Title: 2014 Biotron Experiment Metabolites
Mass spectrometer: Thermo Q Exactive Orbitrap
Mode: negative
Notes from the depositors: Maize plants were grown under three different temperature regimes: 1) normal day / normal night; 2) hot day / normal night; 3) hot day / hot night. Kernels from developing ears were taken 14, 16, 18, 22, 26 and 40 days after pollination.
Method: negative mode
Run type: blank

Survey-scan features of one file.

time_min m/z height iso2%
8.84 146.961 1.5e5 -
8.84 261.134 3.2e4 -
8.85 217.108 3.2e4 -
8.85 187.097 2.7e4 -
8.85 291.883 1.6e4 -
8.85 362.226 1.5e4 -
8.85 112.982 8.8e4 -
8.86 139.015 1.9e4 -
8.86 370.885 1.6e4 -
8.86 236.929 1.6e4 -
8.87 239.054 5.9e4 -
8.87 91.022 1.6e4 -
8.88 367.905 1.6e4 -
8.88 261.035 3.0e4 -
8.88 168.989 1.9e4 -
8.89 362.874 2.9e4 -
8.89 127.076 1.7e4 -
8.89 112.954 3.2e4 -
8.90 153.019 2.0e4 -
8.90 236.929 1.9e4 -
8.90 191.946 1.8e4 -
8.91 78.958 3.2e4 -
8.91 82.971 4.6e4 -
8.91 353.896 1.7e4 -
8.91 116.035 1.6e4 -
8.92 222.915 1.9e4 -
8.92 94.925 1.8e4 -
8.92 112.972 5.6e4 -
8.92 157.087 4.3e4 -
8.92 390.901 2.2e4 -
8.93 75.008 7.5e4 -
8.93 140.986 5.3e4 -
8.93 311.934 4.4e4 -
8.93 222.919 2.0e4 -
8.93 89.024 1.2e5 -
8.93 90.994 5.2e4 -
8.93 90.980 3.1e4 -
8.94 164.947 9.7e4 -
8.94 128.947 1.6e4 -
8.95 208.917 2.0e4 -
8.95 232.935 1.5e4 -
8.95 176.952 4.0e4 -
8.95 262.911 1.8e4 -
8.96 212.979 2.8e4 -
8.98 200.129 5.7e4 -
8.99 261.134 7.1e4 -
8.99 112.954 3.7e4 -
8.99 90.980 3.3e4 -
8.99 201.113 2.2e4 -
8.99 189.889 1.9e4 -
8.99 329.121 1.8e4 -
8.99 72.992 2.2e4 -
9.00 175.097 3.5e4 -
9.02 157.050 1.6e4 -
9.03 388.969 2.4e4 -
9.03 91.021 1.6e4 -
9.04 75.008 8.4e4 -
9.04 118.927 4.6e4 -
9.04 137.006 1.9e4 -
9.04 257.139 1.8e4 -
9.05 90.980 2.9e4 -
9.05 89.024 1.1e5 -
9.05 232.914 9.9e4 -
9.05 112.960 2.0e4 -
9.06 113.017 3.8e4 -
9.06 91.026 3.4e4 -
9.06 141.019 1.6e4 -
9.07 179.035 2.0e4 -
9.07 166.924 9.6e4 -
9.07 140.986 4.7e4 -
9.07 106.041 1.8e4 -
9.07 178.957 1.6e4 -
9.08 324.908 1.7e4 -
9.08 91.093 1.5e4 -
9.09 91.022 1.5e4 -
9.10 312.935 1.6e4 -
9.10 262.976 1.8e4 -
9.10 197.029 1.6e4 -
9.12 191.946 2.2e4 -
9.12 385.938 1.8e4 -
9.13 231.123 1.6e4 -
9.13 93.007 1.1e5 -
9.13 376.902 1.6e4 -
9.14 174.982 1.7e4 -
9.14 143.035 1.7e4 -
9.14 113.018 3.1e4 -
9.14 217.011 1.7e4 -
9.15 89.024 1.0e5 -
9.15 155.977 1.9e4 -
9.16 361.222 9.6e4 -
9.16 429.210 1.8e4 -
9.16 75.008 7.7e4 -
9.16 318.829 1.6e4 -
9.17 179.075 5.7e4 -
9.17 140.986 4.6e4 -
9.17 78.958 2.8e4 -
9.17 149.024 4.3e4 -
9.17 181.932 3.7e4 -
9.19 140.986 4.8e4 -
9.20 446.906 1.0e5 -
9.20 185.082 2.0e4 -
9.20 222.915 1.8e4 -
9.20 129.056 1.8e4 -
9.20 332.869 1.7e4 -
9.20 126.031 1.5e4 -
9.21 93.007 9.1e4 -
9.21 112.954 3.8e4 -
9.21 75.008 7.2e4 -
9.21 94.994 1.7e4 -
9.23 192.971 1.5e4 -
9.24 113.010 1.9e4 -
9.24 129.031 1.5e4 -
9.24 199.097 1.5e4 -
9.25 113.017 3.6e4 -
9.25 91.026 3.3e4 -
9.26 130.984 2.9e4 -
9.27 384.861 1.7e4 -
9.27 146.961 1.5e5 -
9.27 302.899 2.6e4 -
9.27 396.891 1.6e4 -
9.28 402.898 1.6e4 -
9.28 140.986 4.7e4 -
9.29 90.994 4.5e4 -
9.29 259.919 1.6e4 -
9.29 100.961 1.6e4 -
9.30 231.123 2.1e4 -
9.30 208.917 1.9e4 -
9.30 370.886 1.6e4 -
9.30 146.961 1.4e5 -
9.31 135.020 1.9e4 -
9.32 113.017 3.9e4 -
9.32 91.026 3.5e4 -
9.33 243.123 2.9e4 -
9.33 413.042 1.8e4 -
9.33 241.892 1.6e4 -
9.34 277.066 1.4e5 -
9.34 75.008 7.5e4 -
9.34 140.986 4.9e4 -
9.34 345.054 4.4e4 -
9.34 339.036 3.2e4 -
9.34 222.915 1.8e4 -
9.34 375.877 1.7e4 -
9.34 262.911 1.6e4 -
9.35 267.038 1.6e4 -
9.35 271.050 3.8e4 -
9.36 278.070 1.5e4 -
9.36 140.986 5.0e4 -
9.36 78.958 2.9e4 -
9.36 143.071 2.2e4 -
9.36 112.961 1.8e4 -
9.37 343.905 1.5e4 -
9.39 92.974 1.6e4 -
9.39 89.024 1.1e5 -
9.39 322.913 5.6e4 -
9.39 244.897 1.9e4 -
9.39 123.009 1.9e4 -
9.40 106.041 2.1e4 -
9.41 304.914 1.3e5 -
9.41 201.932 1.7e4 -
9.42 140.986 5.5e4 -
9.42 159.979 3.0e4 -
9.42 189.931 2.2e4 -
9.42 219.000 1.5e4 -
9.43 226.918 2.2e4 -
9.43 198.980 1.7e4 -
9.43 266.847 1.6e4 -
9.43 126.031 1.5e4 -
9.44 314.923 1.7e4 -
9.45 213.074 4.7e4 -
9.45 582.880 2.6e4 -
9.45 178.949 1.1e5 -
9.45 113.017 3.8e4 -
9.45 91.026 3.4e4 -
9.46 92.025 1.8e4 -
9.46 180.989 1.2e5 -
9.46 78.958 2.9e4 -
9.46 268.868 1.8e4 -
9.48 201.040 1.7e4 -
9.48 90.984 1.7e4 -
9.49 89.024 1.2e5 -
9.49 128.010 6.0e4 -
9.49 126.020 1.9e4 -
9.49 134.036 1.8e4 -
9.50 93.007 1.1e5 -
9.50 127.015 9.6e4 -
9.50 199.097 4.9e4 -
9.50 112.954 3.9e4 -
9.50 90.980 3.4e4 -
9.50 174.981 1.6e4 -
9.50 118.933 1.5e4 -
9.51 75.008 8.3e4 -
9.51 119.025 1.7e4 -
9.52 384.861 1.8e4 -
9.52 90.994 5.3e4 -
9.53 191.928 1.9e4 -
9.53 155.977 1.6e4 -
9.53 113.017 3.8e4 -
9.53 91.026 3.5e4 -
9.53 370.886 1.8e4 -
9.55 243.123 2.3e4 -
